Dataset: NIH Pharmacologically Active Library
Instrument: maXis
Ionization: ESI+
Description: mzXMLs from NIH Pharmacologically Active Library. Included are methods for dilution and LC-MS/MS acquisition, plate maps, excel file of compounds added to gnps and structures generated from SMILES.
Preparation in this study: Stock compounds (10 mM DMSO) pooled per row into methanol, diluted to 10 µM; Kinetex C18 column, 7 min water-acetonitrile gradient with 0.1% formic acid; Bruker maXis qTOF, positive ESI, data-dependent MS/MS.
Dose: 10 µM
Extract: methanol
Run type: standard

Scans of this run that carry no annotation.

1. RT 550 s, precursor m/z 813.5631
mz[122.096]=257
mz[226.953]=252
mz[329.240]=312
mz[477.269]=228
mz[492.273]=381
mz[607.323]=277
mz[748.513]=322
mz[809.552]=238
mz[811.995]=248
mz[813.551]=1000

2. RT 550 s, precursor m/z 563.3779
mz[122.099]=232
mz[192.136]=254
mz[205.906]=211
mz[226.955]=562
mz[282.288]=224
mz[354.244]=219
mz[521.365]=364
mz[523.399]=276
mz[561.397]=500
mz[563.370]=1000

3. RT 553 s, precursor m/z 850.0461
mz[193.116]=379
mz[226.951]=614
mz[227.933]=364
mz[237.129]=343
mz[306.888]=343
mz[337.943]=336
mz[341.019]=364
mz[583.987]=393
mz[808.010]=1000
mz[809.005]=421

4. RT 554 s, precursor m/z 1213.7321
mz[216.925]=426
mz[226.952]=343
mz[313.172]=343
mz[377.305]=454
mz[474.699]=343
mz[685.467]=472
mz[766.579]=352
mz[835.742]=417
mz[917.602]=435
mz[1213.732]=1000

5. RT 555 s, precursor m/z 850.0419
mz[175.992]=156
mz[216.942]=167
mz[226.967]=249
mz[373.802]=186
mz[457.014]=186
mz[497.178]=216
mz[497.293]=160
mz[552.733]=182
mz[808.004]=1000
mz[808.992]=204

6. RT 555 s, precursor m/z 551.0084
mz[92.125]=335
mz[115.963]=652
mz[117.960]=1000
mz[119.956]=432
mz[170.938]=536
mz[216.942]=374
mz[226.925]=355
mz[239.784]=342
mz[324.723]=381
mz[406.981]=355

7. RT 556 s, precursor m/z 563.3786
mz[267.278]=225
mz[285.861]=266
mz[329.909]=214
mz[333.901]=237
mz[466.474]=220
mz[472.849]=214
mz[516.837]=312
mz[543.298]=283
mz[561.384]=601
mz[563.375]=1000

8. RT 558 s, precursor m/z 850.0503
mz[109.895]=219
mz[182.964]=235
mz[342.951]=198
mz[351.272]=214
mz[430.878]=252
mz[689.683]=214
mz[693.990]=223
mz[807.997]=1000
mz[808.992]=513
mz[845.158]=189

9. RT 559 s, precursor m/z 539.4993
mz[140.916]=879
mz[150.970]=948
mz[251.020]=845
mz[277.815]=965
mz[277.931]=896
mz[296.302]=948
mz[348.997]=1000
mz[424.466]=931
mz[451.990]=965
mz[498.972]=896

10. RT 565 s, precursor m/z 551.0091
mz[113.963]=414
mz[115.961]=1000
mz[133.971]=424
mz[214.974]=256
mz[256.967]=276
mz[297.870]=256
mz[344.338]=251
mz[356.852]=271
mz[394.787]=286
mz[480.274]=261

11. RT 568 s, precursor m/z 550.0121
mz[115.960]=1000
mz[257.095]=228
mz[289.253]=212
mz[321.941]=312
mz[373.749]=276
mz[443.965]=276
mz[476.087]=216
mz[531.377]=260
mz[535.942]=204
mz[544.138]=220

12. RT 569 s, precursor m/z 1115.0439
mz[176.024]=176
mz[192.016]=179
mz[193.927]=176
mz[194.036]=1000
mz[196.032]=439
mz[202.017]=159
mz[206.034]=149
mz[542.255]=155
mz[687.375]=182
mz[1105.801]=152

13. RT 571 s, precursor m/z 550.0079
mz[115.960]=1000
mz[117.959]=478
mz[133.967]=463
mz[151.977]=338
mz[184.952]=284
mz[229.920]=398
mz[256.974]=313
mz[322.840]=279
mz[417.467]=318
mz[451.495]=289

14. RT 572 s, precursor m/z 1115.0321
mz[157.975]=102
mz[194.036]=1000
mz[195.034]=102
mz[196.033]=399
mz[314.268]=104
mz[408.786]=94
mz[515.865]=110
mz[536.790]=114
mz[792.686]=110
mz[855.815]=119

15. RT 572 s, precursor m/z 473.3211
mz[199.061]=763
mz[200.059]=1000
mz[239.892]=763
mz[240.945]=658
mz[299.921]=671
mz[311.175]=592
mz[327.329]=579
mz[394.874]=619
mz[401.682]=592
mz[404.379]=619

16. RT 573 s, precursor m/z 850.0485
mz[258.972]=139
mz[299.934]=139
mz[355.391]=136
mz[431.962]=154
mz[432.930]=128
mz[471.962]=165
mz[529.758]=168
mz[643.959]=151
mz[808.002]=1000
mz[808.999]=244

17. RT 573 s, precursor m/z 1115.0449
mz[61.998]=108
mz[193.119]=88
mz[194.036]=1000
mz[194.119]=113
mz[195.039]=109
mz[196.032]=310
mz[202.029]=109
mz[203.940]=108
mz[583.465]=95
mz[922.014]=113

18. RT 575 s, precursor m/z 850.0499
mz[129.106]=118
mz[172.002]=106
mz[244.931]=106
mz[523.962]=124
mz[655.988]=132
mz[675.973]=138
mz[704.708]=130
mz[715.932]=116
mz[807.996]=1000
mz[808.995]=238

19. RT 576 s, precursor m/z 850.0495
mz[139.110]=198
mz[226.964]=147
mz[258.972]=150
mz[299.931]=145
mz[431.941]=292
mz[537.390]=192
mz[543.963]=171
mz[696.046]=195
mz[807.996]=1000
mz[809.016]=224

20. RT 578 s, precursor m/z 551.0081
mz[94.088]=267
mz[95.010]=267
mz[115.961]=1000
mz[117.957]=437
mz[151.982]=437
mz[167.027]=257
mz[167.967]=248
mz[225.975]=248
mz[249.016]=267
mz[284.926]=252

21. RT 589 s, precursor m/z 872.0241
mz[336.853]=249
mz[372.119]=202
mz[516.109]=171
mz[549.079]=187
mz[566.902]=181
mz[569.953]=207
mz[617.914]=316
mz[671.923]=171
mz[793.852]=228
mz[829.975]=1000

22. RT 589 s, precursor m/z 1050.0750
mz[114.105]=302
mz[125.030]=270
mz[126.029]=238
mz[129.055]=1000
mz[434.264]=206
mz[436.262]=254
mz[477.826]=302
mz[537.893]=259
mz[678.989]=243
mz[789.993]=233

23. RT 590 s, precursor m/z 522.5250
mz[175.997]=688
mz[260.971]=701
mz[274.976]=792
mz[349.797]=636
mz[404.968]=597
mz[423.482]=662
mz[446.880]=636
mz[454.791]=662
mz[454.937]=1000
mz[498.506]=584

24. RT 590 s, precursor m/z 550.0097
mz[115.959]=1000
mz[117.962]=433
mz[165.940]=425
mz[247.939]=433
mz[320.910]=425
mz[320.972]=442
mz[360.943]=617
mz[395.455]=375
mz[466.947]=383
mz[545.948]=717

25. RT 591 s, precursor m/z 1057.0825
mz[129.088]=602
mz[136.073]=957
mz[190.882]=581
mz[349.205]=559
mz[486.123]=419
mz[799.700]=505
mz[908.898]=387
mz[922.018]=505
mz[943.999]=1000
mz[1038.893]=376

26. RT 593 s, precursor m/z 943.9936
mz[306.178]=388
mz[315.013]=296
mz[348.967]=303
mz[477.891]=276
mz[506.048]=322
mz[543.720]=296
mz[565.950]=276
mz[749.346]=349
mz[769.524]=290
mz[944.000]=1000

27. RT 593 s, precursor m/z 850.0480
mz[155.000]=104
mz[327.812]=110
mz[460.967]=106
mz[543.960]=96
mz[675.976]=118
mz[680.494]=98
mz[808.000]=1000
mz[808.065]=187
mz[808.999]=277
mz[809.047]=250

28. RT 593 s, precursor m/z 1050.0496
mz[114.095]=464
mz[115.083]=495
mz[115.105]=474
mz[129.053]=1000
mz[556.637]=464
mz[631.745]=423
mz[762.847]=433
mz[922.024]=629
mz[1005.951]=402
mz[1006.971]=454

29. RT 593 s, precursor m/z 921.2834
mz[321.931]=210
mz[433.943]=146
mz[453.948]=170
mz[454.936]=137
mz[545.951]=226
mz[565.958]=421
mz[677.976]=614
mz[678.961]=219
mz[789.989]=1000
mz[790.981]=133

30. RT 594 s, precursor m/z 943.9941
mz[281.043]=268
mz[393.041]=262
mz[412.201]=220
mz[448.856]=375
mz[465.460]=268
mz[594.036]=220
mz[659.947]=280
mz[706.771]=214
mz[806.271]=274
mz[943.995]=1000

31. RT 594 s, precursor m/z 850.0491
mz[167.935]=115
mz[194.008]=115
mz[311.772]=119
mz[374.068]=129
mz[439.982]=117
mz[523.948]=115
mz[659.594]=123
mz[808.000]=1000
mz[808.991]=252
mz[809.029]=141

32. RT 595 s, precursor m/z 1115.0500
mz[194.034]=1000
mz[194.113]=173
mz[195.038]=189
mz[196.032]=504
mz[197.033]=193
mz[199.055]=165
mz[202.015]=154
mz[457.440]=157
mz[922.946]=154
mz[945.050]=177

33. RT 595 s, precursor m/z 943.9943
mz[124.077]=284
mz[392.343]=262
mz[411.979]=257
mz[451.495]=224
mz[602.360]=235
mz[707.575]=268
mz[789.977]=180
mz[847.295]=202
mz[941.486]=240
mz[943.989]=1000
